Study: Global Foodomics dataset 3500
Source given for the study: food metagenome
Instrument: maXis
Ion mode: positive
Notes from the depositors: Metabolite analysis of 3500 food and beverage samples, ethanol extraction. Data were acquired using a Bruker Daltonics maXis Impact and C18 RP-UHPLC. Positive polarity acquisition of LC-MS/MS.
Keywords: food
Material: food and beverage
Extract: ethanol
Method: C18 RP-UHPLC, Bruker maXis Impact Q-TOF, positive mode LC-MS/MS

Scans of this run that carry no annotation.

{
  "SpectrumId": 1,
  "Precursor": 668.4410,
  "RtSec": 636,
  "mz_array": [99.079,115.074,117.089,133.084,157.119,175.130,233.173,313.192,381.234,389.247,410.251,438.281,439.270,447.286,467.302,468.290,468.790,505.324,563.365,621.407,623.387,668.437],
  "intensity_array": [2,2,4,2,2,4,2,2,2,3,2,3,2,5,2,2,2,2,3,3,2,100]
}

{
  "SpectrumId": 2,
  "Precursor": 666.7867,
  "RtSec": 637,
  "mz_array": [87.043,99.079,115.074,117.088,133.084,157.120,175.129,233.172,375.228,389.244,391.220,409.260,410.252,433.269,439.273,447.283,449.265,468.289,505.329,563.366,621.409,623.391],
  "intensity_array": [35,31,32,100,36,41,69,44,32,55,35,47,45,33,62,93,38,32,82,47,66,51]
}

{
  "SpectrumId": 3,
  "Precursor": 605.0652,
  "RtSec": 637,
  "mz_array": [117.090,175.131,203.050,313.195,373.231,375.231,380.242,389.247,402.254,409.261,431.274,433.273,438.281,447.287,467.296,489.313,491.311,505.326,506.333,549.355,563.364,605.064],
  "intensity_array": [2,2,4,2,2,2,1,2,2,2,1,2,2,4,1,2,3,2,1,2,3,100]
}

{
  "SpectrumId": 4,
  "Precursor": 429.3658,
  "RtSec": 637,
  "mz_array": [95.085,135.082,137.093,149.094,159.115,163.110,164.079,165.089,166.094,175.111,177.087,187.113,191.105,201.115,203.049,203.106,205.119,219.135,233.153,261.187,303.231,429.366],
  "intensity_array": [6,6,7,12,5,18,8,100,11,6,13,5,15,5,13,4,25,10,10,5,5,17]
}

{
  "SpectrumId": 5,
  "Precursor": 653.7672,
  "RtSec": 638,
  "mz_array": [99.078,108.084,115.073,117.089,157.101,175.130,388.238,389.248,409.262,417.255,446.278,447.287,463.276,475.295,504.321,505.326,563.366,579.364,593.377,621.410,637.407,653.761],
  "intensity_array": [2,3,2,7,3,6,2,5,2,2,3,5,3,2,3,5,4,2,2,3,3,100]
}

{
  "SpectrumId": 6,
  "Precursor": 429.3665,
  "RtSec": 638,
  "mz_array": [137.094,149.094,163.109,164.080,165.089,166.092,173.096,173.133,175.112,177.090,187.112,187.147,189.129,191.105,203.053,205.118,219.133,233.146,289.211,303.225,427.328,429.367],
  "intensity_array": [6,17,16,8,100,14,4,5,6,20,4,4,5,20,9,15,18,4,4,5,5,19]
}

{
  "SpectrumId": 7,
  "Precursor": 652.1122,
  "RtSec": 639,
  "mz_array": [99.079,117.089,133.083,157.119,175.129,233.170,389.244,405.239,417.256,438.279,446.779,447.287,463.283,475.301,505.327,521.322,563.367,579.364,607.389,621.405,622.410,637.399],
  "intensity_array": [46,100,31,32,80,33,55,47,46,31,29,91,49,38,67,37,79,54,29,36,35,46]
}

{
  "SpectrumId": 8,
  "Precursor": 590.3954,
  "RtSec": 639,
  "mz_array": [108.083,117.087,157.104,157.118,175.129,233.170,313.197,331.206,371.238,380.242,389.246,409.259,438.280,447.288,448.287,467.302,496.324,505.325,563.369,587.367,587.630,590.389],
  "intensity_array": [2,2,2,2,3,2,3,2,3,3,4,3,2,9,2,2,2,7,5,2,2,100]
}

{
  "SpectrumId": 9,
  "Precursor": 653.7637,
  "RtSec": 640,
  "mz_array": [87.043,117.090,157.119,175.131,389.244,405.241,409.261,417.258,446.277,447.281,463.279,467.300,475.299,504.318,505.328,521.326,563.368,579.364,621.407,637.405,651.420,653.762],
  "intensity_array": [2,3,2,3,4,2,2,2,3,5,2,2,3,2,3,2,3,2,4,2,2,100]
}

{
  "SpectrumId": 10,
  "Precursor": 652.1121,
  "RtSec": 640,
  "mz_array": [99.079,117.089,133.085,157.119,175.130,347.197,359.219,389.245,405.238,433.273,446.279,447.286,463.276,475.298,504.317,505.327,521.322,533.340,563.368,579.362,621.409,637.411],
  "intensity_array": [43,74,31,29,52,28,29,73,43,33,30,100,33,31,36,74,37,30,51,35,50,37]
}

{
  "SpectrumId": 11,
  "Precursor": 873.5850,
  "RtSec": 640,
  "mz_array": [117.090,157.101,157.118,175.130,186.121,215.139,233.172,389.244,447.285,505.326,563.367,564.369,621.409,622.412,679.449,680.454,737.492,738.494,795.531,796.533,853.570,873.588],
  "intensity_array": [4,3,2,3,3,2,2,4,6,5,5,2,6,2,5,2,5,2,3,1,2,100]
}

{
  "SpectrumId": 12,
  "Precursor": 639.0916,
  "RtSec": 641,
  "mz_array": [87.043,99.080,108.084,117.089,157.121,175.129,203.047,233.171,331.204,389.240,419.257,424.270,438.279,447.287,505.330,511.324,535.333,563.368,593.378,621.409,635.654,639.086],
  "intensity_array": [3,2,2,2,2,2,3,3,3,4,3,3,2,6,5,2,3,4,3,4,3,100]
}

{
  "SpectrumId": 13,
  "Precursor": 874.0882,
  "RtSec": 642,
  "mz_array": [117.089,157.101,175.130,186.122,215.141,233.171,244.162,389.245,447.284,448.287,505.325,563.368,564.372,621.408,622.412,679.448,680.452,737.491,738.492,795.532,853.575,874.089],
  "intensity_array": [2,3,3,3,2,2,2,4,5,2,5,5,1,5,2,6,2,5,2,4,2,100]
}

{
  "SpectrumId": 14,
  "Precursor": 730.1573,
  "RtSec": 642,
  "mz_array": [99.080,115.074,117.089,133.082,157.119,175.129,177.110,331.196,349.176,389.239,409.263,433.270,447.283,476.290,491.303,505.318,523.302,534.325,563.361,621.406,679.446,697.419],
  "intensity_array": [57,66,69,100,70,84,50,44,54,82,48,76,75,47,42,82,46,48,97,66,65,69]
}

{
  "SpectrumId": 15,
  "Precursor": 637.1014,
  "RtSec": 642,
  "mz_array": [99.078,117.089,157.120,175.130,361.215,389.244,395.245,409.258,419.255,447.286,453.288,453.787,477.297,505.327,511.329,535.335,563.369,593.375,621.404,634.905,635.150,635.405],
  "intensity_array": [21,41,27,32,24,42,28,24,33,48,25,23,39,41,20,27,37,26,34,72,100,63]
}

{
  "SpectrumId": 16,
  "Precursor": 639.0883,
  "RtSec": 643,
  "mz_array": [108.085,115.073,117.088,157.122,175.131,203.049,361.212,366.224,380.241,389.242,419.254,424.266,447.285,453.283,477.295,505.327,535.342,563.367,593.379,621.411,635.649,639.086],
  "intensity_array": [2,2,4,2,3,2,2,3,2,4,3,3,5,2,2,4,2,3,2,3,2,100]
}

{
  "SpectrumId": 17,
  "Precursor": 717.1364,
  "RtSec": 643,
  "mz_array": [89.059,99.079,115.074,117.088,133.084,157.120,175.131,186.121,203.048,233.171,389.243,425.256,433.271,447.286,483.294,505.323,563.367,621.407,651.414,679.446,711.438,717.133],
  "intensity_array": [2,2,2,5,3,3,3,2,6,2,2,2,2,3,2,2,2,2,2,2,2,100]
}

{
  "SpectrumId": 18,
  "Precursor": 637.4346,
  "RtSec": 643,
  "mz_array": [108.085,117.089,175.130,203.048,366.224,389.245,395.243,409.263,419.254,424.264,438.282,447.283,453.288,477.293,505.326,535.334,563.367,593.370,621.406,634.902,635.155,635.405],
  "intensity_array": [28,47,52,33,36,45,36,41,36,36,34,54,33,38,72,37,36,30,42,62,100,68]
}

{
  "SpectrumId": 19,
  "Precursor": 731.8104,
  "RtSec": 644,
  "mz_array": [99.080,117.089,133.083,157.120,175.131,233.170,349.178,371.232,389.236,409.257,418.246,447.281,476.787,505.317,505.807,534.323,563.366,621.400,639.380,679.447,697.421,731.808],
  "intensity_array": [2,4,2,2,3,2,2,2,4,2,2,6,2,5,2,2,5,4,2,4,2,100]
}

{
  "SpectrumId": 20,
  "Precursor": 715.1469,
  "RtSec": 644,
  "mz_array": [99.079,115.073,117.089,133.083,157.118,175.130,203.050,233.172,389.244,396.232,421.235,425.257,447.284,454.276,483.296,491.308,505.324,537.315,563.367,621.412,679.449,711.433],
  "intensity_array": [40,62,100,76,36,69,85,34,39,38,38,37,62,37,34,32,58,32,50,48,36,42]
}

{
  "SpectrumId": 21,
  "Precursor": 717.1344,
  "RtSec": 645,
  "mz_array": [99.078,117.088,133.084,175.129,203.050,380.238,389.243,425.256,438.279,447.289,454.275,461.283,467.300,483.298,491.307,505.325,541.334,563.367,621.404,679.447,711.437,717.133],
  "intensity_array": [2,4,2,3,7,2,3,2,2,4,2,2,2,3,2,3,2,3,2,4,2,100]
}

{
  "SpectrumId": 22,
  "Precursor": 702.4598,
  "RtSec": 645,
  "mz_array": [89.060,99.078,115.075,117.089,133.082,157.118,175.130,203.049,233.172,365.103,409.259,432.264,439.269,447.284,453.284,461.290,475.292,563.370,621.408,637.403,679.445,702.458],
  "intensity_array": [2,2,2,5,2,2,3,4,2,2,2,2,2,3,2,2,2,2,2,2,2,100]
}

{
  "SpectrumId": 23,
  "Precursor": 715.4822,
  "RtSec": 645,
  "mz_array": [117.089,133.083,157.118,175.131,203.050,233.170,363.192,380.240,389.241,396.235,425.255,438.281,447.284,505.327,512.315,563.365,595.355,621.409,653.398,671.673,679.450,711.447],
  "intensity_array": [93,42,40,100,77,45,42,49,88,41,72,51,70,79,59,57,39,77,39,48,81,43]
}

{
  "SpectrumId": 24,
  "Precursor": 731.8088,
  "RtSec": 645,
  "mz_array": [117.089,175.131,186.121,233.169,349.179,380.242,389.243,409.260,418.246,438.283,447.277,467.302,476.287,505.323,534.333,563.358,621.407,622.404,679.444,680.449,697.422,731.808],
  "intensity_array": [4,4,3,2,2,2,5,2,2,2,6,2,4,5,3,4,6,2,5,3,3,100]
}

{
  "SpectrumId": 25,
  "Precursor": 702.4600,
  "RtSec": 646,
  "mz_array": [99.079,115.073,117.088,133.083,151.080,157.122,175.131,203.048,233.171,313.192,389.246,433.272,438.279,447.287,461.277,490.302,505.328,519.322,563.365,621.407,679.448,702.458],
  "intensity_array": [2,2,5,2,2,2,3,3,2,2,2,2,2,3,2,2,2,2,2,2,2,100]
}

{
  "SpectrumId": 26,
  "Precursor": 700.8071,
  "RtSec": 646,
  "mz_array": [108.083,115.074,117.088,133.084,151.081,157.118,175.129,203.050,389.246,409.260,432.261,433.267,435.250,447.285,490.299,505.322,563.363,621.405,665.432,667.412,679.452,681.430],
  "intensity_array": [33,37,100,37,36,32,64,52,55,47,37,36,35,53,34,49,50,47,33,51,54,33]
}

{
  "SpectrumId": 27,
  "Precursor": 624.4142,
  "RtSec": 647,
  "mz_array": [393.964,455.980,475.986,477.980,539.996,558.007,622.017,624.409],
  "intensity_array": [2,2,2,4,10,4,100,15]
}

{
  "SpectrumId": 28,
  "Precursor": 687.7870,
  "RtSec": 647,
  "mz_array": [99.080,108.083,115.072,117.089,157.120,175.131,233.169,313.189,389.246,410.250,417.258,424.264,447.287,453.284,468.292,477.296,497.312,505.324,563.368,621.404,679.445,687.782],
  "intensity_array": [2,3,2,5,3,3,2,2,3,2,2,2,3,2,2,2,2,3,3,2,3,100]
}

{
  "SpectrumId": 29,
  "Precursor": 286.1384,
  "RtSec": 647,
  "mz_array": [115.054,135.040,143.047,144.046,159.041,171.041,173.056,201.052,202.055,210.875,228.894,229.898,233.899,238.875,286.139],
  "intensity_array": [15,55,26,6,10,23,5,100,9,10,10,6,5,7,16]
}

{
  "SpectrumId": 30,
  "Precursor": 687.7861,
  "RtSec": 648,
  "mz_array": [87.043,108.085,115.073,117.089,157.121,175.129,233.172,380.238,389.240,391.221,410.248,433.270,439.270,447.284,468.288,505.326,563.367,621.407,623.390,665.427,679.445,687.782],
  "intensity_array": [2,2,2,4,2,3,2,2,3,2,2,2,2,3,2,3,2,3,2,2,3,100]
}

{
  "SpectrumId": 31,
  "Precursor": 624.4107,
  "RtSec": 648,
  "mz_array": [477.981,539.995,558.006,622.017,624.410],
  "intensity_array": [4,10,4,100,22]
}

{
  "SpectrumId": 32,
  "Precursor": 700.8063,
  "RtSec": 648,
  "mz_array": [117.089,175.129,203.049,233.170,313.193,374.222,380.237,389.245,403.237,409.259,432.265,447.283,461.283,490.303,505.323,519.321,548.345,563.365,609.369,621.407,667.410,679.447],
  "intensity_array": [100,49,54,36,35,42,39,56,39,41,35,93,57,48,72,43,40,60,40,62,42,68]
}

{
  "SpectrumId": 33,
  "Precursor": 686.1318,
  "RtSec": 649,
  "mz_array": [117.089,157.119,175.130,389.244,391.225,409.258,410.253,439.269,447.285,449.265,468.294,497.313,505.326,563.360,621.412,623.385,679.449,681.424,682.677,682.928,683.183,683.431],
  "intensity_array": [100,47,62,49,51,48,45,65,74,47,49,45,53,53,49,47,60,48,78,79,64,49]
}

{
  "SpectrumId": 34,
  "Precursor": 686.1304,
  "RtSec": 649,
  "mz_array": [117.089,157.119,175.128,389.246,391.222,410.250,439.272,447.284,449.263,467.296,468.290,497.310,505.323,507.308,526.329,563.367,621.404,679.445,681.431,682.681,682.932,683.185],
  "intensity_array": [100,55,60,68,66,68,77,82,47,62,48,63,69,46,50,77,86,77,59,77,63,46]
}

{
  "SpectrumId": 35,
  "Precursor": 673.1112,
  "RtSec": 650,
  "mz_array": [108.085,117.089,157.121,175.130,233.171,388.237,389.244,409.262,417.255,438.279,446.273,447.283,467.299,496.326,505.326,521.318,563.371,621.405,637.402,651.416,671.420,673.106],
  "intensity_array": [2,5,3,3,2,2,3,3,3,2,3,4,2,2,3,2,2,2,2,2,8,100]
}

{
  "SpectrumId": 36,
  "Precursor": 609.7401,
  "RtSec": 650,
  "mz_array": [108.084,117.088,157.118,175.131,203.049,233.174,313.195,331.205,371.228,380.238,389.247,409.261,409.762,438.277,447.283,467.304,487.312,505.325,506.327,563.365,564.375,609.734],
  "intensity_array": [2,3,2,5,15,2,2,3,2,3,6,3,2,3,6,2,2,5,2,4,2,100]
}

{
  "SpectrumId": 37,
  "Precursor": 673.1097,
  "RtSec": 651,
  "mz_array": [115.073,117.088,175.127,388.237,389.243,405.237,409.262,417.256,433.270,438.281,446.275,447.287,463.279,475.301,504.316,505.324,563.363,579.360,621.406,637.399,671.425,673.106],
  "intensity_array": [2,4,2,2,3,2,2,3,2,2,2,4,2,2,2,3,3,2,3,2,5,100]
}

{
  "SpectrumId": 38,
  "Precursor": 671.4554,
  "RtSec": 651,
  "mz_array": [99.079,117.089,175.129,186.120,233.169,380.240,389.242,405.241,409.258,417.254,438.281,446.271,447.286,463.277,467.302,505.324,521.321,533.331,563.366,579.362,621.407,637.396],
  "intensity_array": [42,75,70,41,45,48,87,61,47,63,52,64,100,50,49,88,43,47,59,42,80,43]
}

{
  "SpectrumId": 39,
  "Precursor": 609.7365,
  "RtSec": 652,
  "mz_array": [108.085,117.089,157.119,175.129,186.121,203.049,313.191,371.235,380.238,389.245,409.255,429.274,438.278,447.285,448.285,467.299,505.323,506.327,525.336,563.364,564.363,609.734],
  "intensity_array": [1,3,2,2,1,8,1,2,2,5,2,2,2,5,2,2,4,1,2,5,2,100]
}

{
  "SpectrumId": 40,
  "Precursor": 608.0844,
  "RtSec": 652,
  "mz_array": [117.089,157.117,175.128,203.049,233.169,313.192,331.204,371.233,380.237,389.242,409.256,438.279,438.782,447.282,448.287,467.297,467.796,496.328,496.822,505.325,525.845,563.365],
  "intensity_array": [25,15,16,100,17,22,26,18,22,62,30,44,13,61,15,33,13,26,19,51,17,61]
}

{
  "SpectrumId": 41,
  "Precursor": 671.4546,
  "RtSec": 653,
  "mz_array": [99.078,117.089,157.119,175.130,380.239,388.237,389.243,405.236,417.257,433.266,438.280,446.275,447.283,463.276,467.297,475.298,504.318,505.324,521.318,563.368,579.360,621.408],
  "intensity_array": [43,65,36,55,37,40,70,52,42,37,50,60,100,42,45,37,35,98,35,55,37,42]
}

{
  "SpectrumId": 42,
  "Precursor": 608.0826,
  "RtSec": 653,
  "mz_array": [117.088,175.128,186.120,203.049,233.173,313.193,331.201,342.217,380.238,389.245,390.249,409.261,409.763,438.284,438.781,447.285,448.286,467.297,496.317,505.326,563.365,564.365],
  "intensity_array": [33,23,20,100,13,26,16,13,35,54,14,34,16,31,23,79,24,19,18,36,56,16]
}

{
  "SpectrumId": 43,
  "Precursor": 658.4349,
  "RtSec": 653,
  "mz_array": [117.088,157.121,175.129,233.167,361.210,366.727,380.238,389.240,395.240,424.264,447.282,453.283,453.784,477.297,482.306,505.325,540.352,563.365,593.373,621.409,651.412,658.431],
  "intensity_array": [3,2,4,2,2,2,3,2,2,2,5,4,2,2,3,4,2,4,2,3,3,100]
}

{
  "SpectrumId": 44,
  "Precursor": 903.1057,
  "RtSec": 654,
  "mz_array": [117.089,157.100,157.120,175.130,186.120,233.169,389.244,447.283,505.326,506.326,563.367,564.369,621.404,622.409,679.447,680.451,737.488,738.490,795.525,843.876,853.568,903.104],
  "intensity_array": [3,2,2,3,2,2,4,4,5,2,5,2,5,2,5,2,4,2,4,2,3,100]
}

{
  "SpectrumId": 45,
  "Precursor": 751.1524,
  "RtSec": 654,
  "mz_array": [99.078,117.090,133.082,175.130,349.174,351.217,388.238,389.239,418.245,446.274,447.274,483.295,505.311,512.314,534.327,563.360,621.398,679.442,697.424,708.446,737.485,751.153],
  "intensity_array": [3,4,2,3,2,2,2,2,2,1,2,2,3,1,1,2,2,2,2,3,2,100]
}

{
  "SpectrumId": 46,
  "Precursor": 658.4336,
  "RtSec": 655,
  "mz_array": [99.079,117.088,175.130,313.193,380.239,389.241,395.243,409.259,419.253,424.264,438.279,447.283,453.285,467.297,477.296,482.307,505.321,535.338,563.363,621.404,651.415,658.430],
  "intensity_array": [2,4,3,2,2,2,3,2,2,2,2,3,3,2,2,2,3,2,3,4,3,100]
}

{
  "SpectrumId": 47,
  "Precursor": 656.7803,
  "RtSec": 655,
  "mz_array": [117.089,175.131,361.213,371.233,389.245,395.246,409.258,419.256,424.771,438.284,447.284,453.285,477.290,496.320,505.323,511.323,535.332,563.366,593.371,621.409,651.418,652.423],
  "intensity_array": [100,70,50,42,65,52,38,49,46,60,91,69,76,46,68,38,56,67,55,83,42,39]
}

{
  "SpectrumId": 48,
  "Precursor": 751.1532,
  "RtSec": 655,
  "mz_array": [99.078,115.074,117.089,157.121,175.129,233.172,349.176,389.234,396.234,409.256,418.245,433.270,447.281,505.314,534.326,563.358,621.402,679.450,708.191,708.444,737.483,751.153],
  "intensity_array": [2,2,3,2,2,2,2,3,2,2,2,2,4,3,2,4,2,4,2,2,4,100]
}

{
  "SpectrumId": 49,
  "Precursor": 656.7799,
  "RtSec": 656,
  "mz_array": [99.078,117.089,175.131,313.193,380.237,389.243,395.247,409.261,419.251,424.263,433.272,447.282,453.284,477.293,482.300,496.320,505.321,535.337,563.363,593.375,621.401,651.416],
  "intensity_array": [43,80,62,45,49,76,42,54,53,57,40,100,69,55,56,42,77,49,72,56,55,70]
}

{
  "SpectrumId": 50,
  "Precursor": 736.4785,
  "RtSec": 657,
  "mz_array": [99.078,117.089,133.082,157.119,175.129,233.169,389.244,396.233,425.251,432.261,447.284,454.278,460.289,483.293,490.298,491.311,505.325,541.334,563.362,607.387,621.407,736.477],
  "intensity_array": [2,4,2,2,2,1,2,2,2,1,2,2,2,2,2,2,3,2,2,2,2,100]
}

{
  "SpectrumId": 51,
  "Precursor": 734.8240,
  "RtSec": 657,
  "mz_array": [99.078,115.073,117.088,157.119,173.092,175.130,233.169,389.246,396.232,409.256,425.254,438.277,447.284,454.276,483.295,505.320,512.315,519.325,541.335,563.363,621.397,697.443],
  "intensity_array": [56,71,100,57,63,92,50,65,50,54,60,60,88,79,52,76,70,54,51,74,70,58]
}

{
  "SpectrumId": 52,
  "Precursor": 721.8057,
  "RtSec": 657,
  "mz_array": [87.043,99.077,117.088,175.128,203.047,403.237,432.257,433.264,453.283,461.282,490.301,505.324,563.365,651.415,679.445,709.453,718.951,719.202,719.456,719.702,719.952,721.802],
  "intensity_array": [2,2,3,2,5,2,2,2,2,2,2,2,2,2,2,2,2,5,3,3,2,100]
}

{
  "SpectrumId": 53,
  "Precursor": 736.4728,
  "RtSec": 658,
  "mz_array": [115.074,117.088,157.117,175.128,389.240,396.233,409.253,425.252,431.268,438.276,447.280,454.271,467.293,483.289,490.301,505.322,512.312,541.332,563.365,621.404,679.447,736.474],
  "intensity_array": [2,3,2,2,3,2,2,2,2,3,3,3,2,2,2,2,2,2,3,3,3,100]
}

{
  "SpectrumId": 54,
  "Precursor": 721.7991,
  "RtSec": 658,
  "mz_array": [99.077,117.087,175.128,177.109,203.047,389.244,403.233,409.257,439.266,446.273,447.281,461.781,490.300,505.321,519.322,563.360,621.402,679.439,719.198,719.449,719.702,721.798],
  "intensity_array": [2,3,2,2,5,2,2,2,1,2,2,2,2,2,2,2,2,1,3,2,2,100]
}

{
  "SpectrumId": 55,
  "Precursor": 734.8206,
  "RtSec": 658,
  "mz_array": [99.078,117.088,133.080,157.117,175.128,186.120,363.191,380.236,389.241,409.252,425.248,438.276,447.283,454.270,505.324,512.314,541.331,563.363,595.354,621.404,679.444,711.426],
  "intensity_array": [49,100,52,45,57,43,40,47,65,64,53,44,83,41,60,50,64,61,48,49,67,43]
}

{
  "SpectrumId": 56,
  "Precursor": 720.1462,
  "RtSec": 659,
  "mz_array": [117.087,133.083,157.117,175.127,203.047,233.169,389.240,409.255,410.247,432.260,433.260,438.279,447.280,461.281,490.305,496.320,505.322,519.313,548.344,563.359,621.401,679.443],
  "intensity_array": [55,32,32,57,100,32,53,34,32,41,29,30,47,41,34,30,45,37,31,31,47,42]
}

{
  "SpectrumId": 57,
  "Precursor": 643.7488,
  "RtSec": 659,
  "mz_array": [117.087,233.168,375.223,380.230,389.239,402.239,409.249,431.264,433.263,438.269,447.277,460.283,467.295,489.301,491.303,505.319,549.345,563.356,607.384,621.394,622.398,643.747],
  "intensity_array": [3,2,2,2,3,2,3,2,3,2,4,2,2,2,3,2,3,4,3,2,2,100]
}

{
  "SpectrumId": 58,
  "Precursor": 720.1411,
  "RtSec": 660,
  "mz_array": [99.079,115.072,117.087,175.128,203.045,233.167,371.228,389.231,403.238,409.253,410.245,438.275,447.278,467.294,490.297,497.304,505.317,563.360,609.363,621.397,667.405,679.438],
  "intensity_array": [48,35,76,49,100,36,33,33,35,40,33,42,42,56,37,33,52,42,40,56,34,40]
}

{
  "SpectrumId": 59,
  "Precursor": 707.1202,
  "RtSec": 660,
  "mz_array": [117.087,133.082,157.118,175.126,203.045,233.169,389.235,391.217,402.247,410.243,424.259,431.262,439.262,447.279,468.280,477.286,504.310,505.312,563.358,569.358,679.440,707.118],
  "intensity_array": [4,3,2,2,3,2,2,2,2,2,3,2,2,3,2,2,2,2,2,2,2,100]
}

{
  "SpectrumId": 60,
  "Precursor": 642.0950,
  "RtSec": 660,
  "mz_array": [117.087,203.046,375.224,389.239,402.243,409.254,431.264,433.263,438.275,447.277,460.288,467.289,489.303,491.299,505.317,549.336,563.360,607.383,621.395,638.646,638.898,639.146],
  "intensity_array": [30,29,30,38,39,40,35,33,30,57,29,31,35,28,33,28,35,40,34,100,96,55]
}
